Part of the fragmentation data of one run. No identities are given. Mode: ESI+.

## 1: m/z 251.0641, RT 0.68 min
mz,intensity
108.0802,8
127.0379,6
134.0576,9
135.0643,11
147.1005,8
148.0622,7
160.0648,5
162.0783,27
164.0729,10
165.1009,7
183.0084,22
188.0574,8
192.0533,14
198.9337,7
201.0190,18
216.9407,26
219.0282,30
234.9520,100

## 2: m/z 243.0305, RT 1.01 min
mz,intensity
107.0480,5
110.0716,6
134.0606,14
136.0631,5
138.0596,5
144.0460,7
146.0687,5
162.0554,100
163.0586,15
182.0792,5
204.9786,5
208.0290,14
226.0390,6
234.9518,7
236.0209,5

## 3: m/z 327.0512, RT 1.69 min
mz,intensity
84.9601,11
110.0714,6
128.9861,7
146.9980,5
164.9987,7
173.0154,4
183.0081,31
201.0189,60
202.0227,5
219.0289,100
220.0331,6
225.1231,6
229.0109,6
247.0256,5
250.0379,4
263.9048,5
285.9957,5
325.1437,4

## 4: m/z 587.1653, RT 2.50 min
mz,intensity
70.0671,6
127.0393,7
145.0507,5
182.0323,11
191.0415,14
254.0524,10
263.0615,63
272.0654,64
284.0749,5
335.0765,5
344.0869,100
345.0869,6
373.2137,6
381.0602,8
416.1056,5
423.0840,9
425.1154,72
441.0936,5
506.1383,27
507.1458,7
585.1360,12
587.1674,90

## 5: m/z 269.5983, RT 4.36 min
mz,intensity
117.0328,19
127.0340,6
137.0609,10
145.0285,61
149.0602,14
175.0602,10
176.0718,9
177.0273,6
177.0553,100
178.0567,13
197.0581,7
200.9883,8
208.0070,11
217.9914,11
219.0000,8
228.0324,7
235.0142,9
235.9982,12
237.0057,17
239.0173,8
240.0807,18
248.1277,8
249.0820,8
252.0201,7
253.0242,15
254.0150,18
255.0198,26
268.0510,9

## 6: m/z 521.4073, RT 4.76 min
mz,intensity
107.0861,1
112.0725,1
114.1026,1
135.1163,1
147.1152,3
148.0038,1
159.1192,2
161.1302,2
430.3317,4
431.3345,1
445.2216,1
448.3371,5
450.3538,4
483.3960,2
485.3816,1
501.4061,5
502.4063,4
503.3939,4
506.3078,1
519.3088,4
519.4161,61
521.4072,100

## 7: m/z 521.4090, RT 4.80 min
mz,intensity
86.0971,5
107.0849,5
145.1030,6
147.1169,7
159.1170,4
161.1338,7
171.1165,4
173.1339,6
187.1497,4
197.1302,4
203.1440,4
213.1626,6
235.1684,4
339.1938,4
394.3226,5
412.3177,6
430.3366,5
437.3090,5
445.2314,4
448.3413,5
455.3167,5
483.3098,5
501.4049,9
503.4039,4
518.2922,4
519.3036,11
519.4177,100
521.4074,86

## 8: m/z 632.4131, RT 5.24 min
mz,intensity
159.1181,12
213.9693,6
337.2540,12
353.2470,8
355.2643,61
356.2659,15
371.2621,9
373.2746,26
374.2792,6
391.2845,7
410.2623,6
427.2148,7
429.2313,14
445.2270,16
446.2831,10
446.7787,7
447.2424,47
448.2497,14
463.2408,14
465.2553,20
466.2568,5
481.2468,19
483.2659,6
511.2091,6
605.3916,6
613.3966,6
614.4022,5
632.4146,100

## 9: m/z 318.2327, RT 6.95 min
mz,intensity
95.0873,39
97.0652,29
109.1008,36
121.1002,39
131.0001,43
133.1018,47
143.0865,30
147.0305,40
149.0130,100
149.1355,31
163.0731,28
167.0270,40
175.1495,39
190.1211,34

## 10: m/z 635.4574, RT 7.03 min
mz,intensity
226.0724,4
242.2832,12
243.0274,3
337.2054,44
338.2111,9
339.2028,3
351.1854,4
352.1902,3
353.1946,3
355.2170,100
356.2205,16
357.2222,4
369.1950,4
373.2246,5
378.2372,3
632.4405,3
635.4599,5

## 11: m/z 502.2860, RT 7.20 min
mz,intensity
353.2019,2
397.2443,5
415.2544,24
416.2550,6
433.1680,3
433.2646,47
434.2668,10
451.2726,100
452.2776,27
453.2823,6
479.2676,2
499.3355,7
500.3433,5
500.3952,3

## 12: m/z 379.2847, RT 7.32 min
mz,intensity
95.0866,8
123.0438,100
124.0483,10
151.0759,8
163.0754,7
245.1073,5
271.1204,5
287.1178,5
335.1919,6
353.1996,36
354.2033,7
361.2775,17
371.2109,9

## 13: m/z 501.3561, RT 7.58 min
mz,intensity
219.0409,4
377.2382,3
483.3313,4
487.3612,4
487.8639,4
498.3293,3
499.3276,10
501.3542,100

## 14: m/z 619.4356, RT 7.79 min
mz,intensity
123.9935,2
125.9913,4
187.1494,2
269.9408,2
289.9532,3
290.9344,3
291.9370,2
311.9496,2
329.9544,3
331.9534,6
351.9622,5
353.9576,3
391.9720,2
393.9733,11
395.9750,4
413.9742,9
415.9761,8
455.9883,10
457.9827,3
475.9951,12
477.9895,24
478.9913,2
539.9327,2
540.0076,68
541.0079,4
558.0158,24
559.0135,2
619.4394,100

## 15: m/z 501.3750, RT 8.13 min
mz,intensity
109.1039,3
189.1675,3
203.1840,3
218.1238,3
372.2185,6
386.2274,3
484.3083,3
485.3085,3
499.3355,12
501.3767,100

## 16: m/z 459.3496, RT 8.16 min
mz,intensity
130.0470,4
149.0972,3
149.1318,4
162.0213,17
163.0727,3
165.0899,20
166.0946,3
177.0923,6
191.0093,4
203.1112,4
205.1218,6
206.1311,2
233.1549,3
413.3401,2
441.3384,3
457.2721,9
457.3499,100
459.3496,6

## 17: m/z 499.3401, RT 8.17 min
mz,intensity
89.0618,3
372.2202,7
441.2107,3
497.2801,17
499.3400,100

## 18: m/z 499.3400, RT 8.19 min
mz,intensity
105.0709,2
155.0068,2
242.1234,2
337.2028,3
372.2180,14
373.2192,4
441.2180,3
442.2254,2
481.3326,3
484.2909,2
497.2838,16
497.3507,3
499.3397,100

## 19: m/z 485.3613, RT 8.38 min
mz,intensity
162.0235,5
483.3772,5
485.3624,100

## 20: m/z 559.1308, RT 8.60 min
mz,intensity
164.0080,5
223.0631,6
225.0616,7
287.0110,9
301.0597,9
357.0674,5
559.1308,100

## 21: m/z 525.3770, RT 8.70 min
mz,intensity
523.3619,16
525.3774,100

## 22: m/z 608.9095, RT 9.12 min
mz,intensity
87.0433,7
547.2692,11
548.2753,5
607.2931,100

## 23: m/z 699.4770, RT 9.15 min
mz,intensity
117.0897,9
184.0734,39
389.2528,5
699.4758,100

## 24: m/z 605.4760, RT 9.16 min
mz,intensity
87.0457,1
307.2253,14
308.2280,3
321.2413,4
322.2475,3
547.2696,2
548.2772,1
603.4092,2
605.4756,100

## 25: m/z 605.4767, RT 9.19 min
mz,intensity
307.2249,14
308.2286,2
321.2421,10
322.2433,2
547.2808,1
603.4084,1
605.4759,100

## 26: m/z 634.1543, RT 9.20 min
mz,intensity
223.0626,8
225.0565,10
226.9503,5
286.0086,6
287.0119,7
300.0634,7
301.0611,8
302.0601,7
355.0719,5
356.0712,11
357.0703,16
358.0688,14
359.0602,9
361.0300,9
373.0982,6
432.0869,5
631.4489,4
634.1514,100

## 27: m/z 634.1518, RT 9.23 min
mz,intensity
224.0654,8
226.0454,8
300.0634,7
301.0591,8
355.0654,9
356.0749,12
357.0697,13
358.0737,19
362.0284,6
631.4155,8
634.1503,100

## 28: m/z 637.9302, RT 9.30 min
mz,intensity
87.0460,73
158.9680,19
617.4247,19
635.1454,100
636.1423,38

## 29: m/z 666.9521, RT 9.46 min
mz,intensity
87.0449,100
117.0895,21
203.1271,21
599.4276,76
600.4329,22
646.4272,46

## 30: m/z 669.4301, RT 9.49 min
mz,intensity
87.0450,16
361.2317,4
599.4316,5
646.4285,8
669.4310,100

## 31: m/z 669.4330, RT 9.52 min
mz,intensity
87.0463,7
311.2954,4
361.2295,4
599.4240,5
646.4182,6
669.4303,100

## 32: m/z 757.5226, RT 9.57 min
mz,intensity
117.0906,9
175.1369,8
186.1253,6
447.2945,5
757.5212,100

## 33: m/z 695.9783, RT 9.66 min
mz,intensity
87.0438,100
117.0929,30
175.1336,18
261.1731,17
371.2412,23
447.2896,18
675.4341,18
693.4402,19

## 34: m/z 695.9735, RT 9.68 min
mz,intensity
87.0437,100
115.0774,27
200.1219,33
203.1270,26
262.2592,26

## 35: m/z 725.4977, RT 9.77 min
mz,intensity
87.0454,100
117.0886,23
261.1673,25
438.2968,19
666.4883,18
704.9859,19
725.5021,85

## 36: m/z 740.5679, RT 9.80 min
mz,intensity
184.0740,4
578.5196,4
737.5082,12
738.5399,4
740.5648,100

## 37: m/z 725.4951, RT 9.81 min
mz,intensity
87.0432,100
117.0916,24
203.1282,45
233.1755,13
255.1610,14
417.2520,14
447.2965,13
505.3372,14
704.4776,20
704.9694,18
725.4938,95

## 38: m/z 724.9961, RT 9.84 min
mz,intensity
87.0439,100
117.0922,22
145.0876,24
175.1330,31
203.1301,30
261.1714,20
309.2790,22
704.4761,27

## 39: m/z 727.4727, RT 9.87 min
mz,intensity
87.0442,23
145.0860,4
380.2489,4
467.3053,4
724.8197,15
725.1480,12
725.4293,6
725.4987,36
725.7469,6
725.8349,52
727.4758,100

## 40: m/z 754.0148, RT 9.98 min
mz,intensity
87.0449,100
117.0894,34
145.0827,23
203.1276,33
261.1697,23
319.2132,23
341.1961,29
417.2564,31
733.4935,45
733.9962,28

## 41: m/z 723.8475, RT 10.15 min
mz,intensity
87.0435,54
99.0798,38
117.0922,32
157.1002,33
157.1235,33
186.1237,31
244.1699,31
331.2065,34
371.2363,33
380.2465,71
380.7504,53
389.2490,46
409.2654,58
438.2907,76
438.7926,34
439.2905,34
447.2901,95
467.3158,100
467.8082,48
496.3336,80
505.3416,66
525.3640,31
583.3942,33
621.4247,89
679.4660,62
720.4927,52
720.9833,35
721.5917,48

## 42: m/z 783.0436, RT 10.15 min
mz,intensity
87.0444,100
200.1264,16
203.1262,15
233.1789,17
261.1718,14
762.5138,18
765.4841,14
779.5282,15
781.1978,22

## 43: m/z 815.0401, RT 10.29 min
mz,intensity
87.0448,15
200.1212,6
203.1255,5
261.1703,3
417.2465,2
649.4111,3
812.5517,2
815.0365,100

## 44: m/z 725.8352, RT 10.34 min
mz,intensity
87.0448,3
117.0905,8
157.1050,4
157.1256,5
175.1312,6
186.1220,6
233.1733,4
313.2035,4
351.2275,5
380.2435,4
389.2537,9
409.2687,8
438.2906,8
447.2930,6
467.3028,7
467.8071,6
496.3275,6
496.8302,4
505.3394,5
525.3528,5
554.3700,3
563.3812,4
564.3839,3
583.3932,5
612.4204,3
621.4207,7
679.4642,9
725.8337,100

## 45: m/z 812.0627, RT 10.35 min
mz,intensity
87.0434,100
99.0804,23
200.1217,20
261.1707,27
533.3337,19
676.7991,20

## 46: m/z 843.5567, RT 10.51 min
mz,intensity
87.0456,20
117.0923,3
145.0878,6
200.1215,8
203.1266,4
229.1435,4
475.2932,4
841.0878,5
841.5854,11
841.9136,10
843.5563,100

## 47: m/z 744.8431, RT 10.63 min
mz,intensity
87.0454,9
99.0810,5
117.0908,7
157.1029,9
175.1346,8
186.1254,8
203.1305,7
233.1810,7
244.1674,7
380.2516,5
389.2483,7
409.2669,13
409.7626,4
438.2915,5
438.7924,4
447.2956,7
467.3105,9
471.3400,7
496.3351,7
505.3310,10
525.3591,7
554.3734,5
563.3803,5
578.5115,9
583.3902,6
679.4642,6
737.4979,7
744.8432,100

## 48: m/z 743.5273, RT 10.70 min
mz,intensity
87.0442,100
99.0824,21
117.0906,57
175.1363,37
186.1280,37
233.1786,27
380.2447,21
389.2515,42
390.2548,24
409.2716,37
409.7740,27
429.2817,20
438.2905,25
447.2935,34
467.3062,24
467.8086,25
496.3287,51
505.3387,37
525.3571,25
525.8535,23
554.3768,34
554.8799,42
563.3716,31
578.5136,20
621.4130,35
679.4589,41
737.4953,48
741.4932,40

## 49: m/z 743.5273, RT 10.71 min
mz,intensity
87.0450,88
90.9764,38
117.0913,43
157.1233,46
175.1323,100
186.1223,37
215.1457,65
273.1847,48
331.2215,38
351.2276,47
380.2427,60
389.2495,39
409.2693,93
438.2906,63
447.2952,70
467.3134,66
467.8095,66
496.3329,93
505.3301,44
525.3549,71
525.8606,58
554.3818,54
554.8775,40
563.3861,63
621.4245,73
679.4553,54
737.5091,52
741.5211,37

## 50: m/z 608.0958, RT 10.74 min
mz,intensity
164.9172,49
505.3327,100
605.3876,68
605.4208,68

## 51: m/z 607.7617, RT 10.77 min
mz,intensity
380.2469,65
389.2486,46
447.2877,81
563.3743,79
604.4116,100
605.3813,60

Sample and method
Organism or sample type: Mus musculus
Mass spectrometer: maXis
Preparation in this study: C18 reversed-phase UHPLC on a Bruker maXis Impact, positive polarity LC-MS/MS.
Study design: Mouse samples analysed by C18 reversed-phase LC-MS/MS in 96-well plate format as part of a SEED project.
Method: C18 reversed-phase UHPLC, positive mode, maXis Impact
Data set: SEED - select analysis files
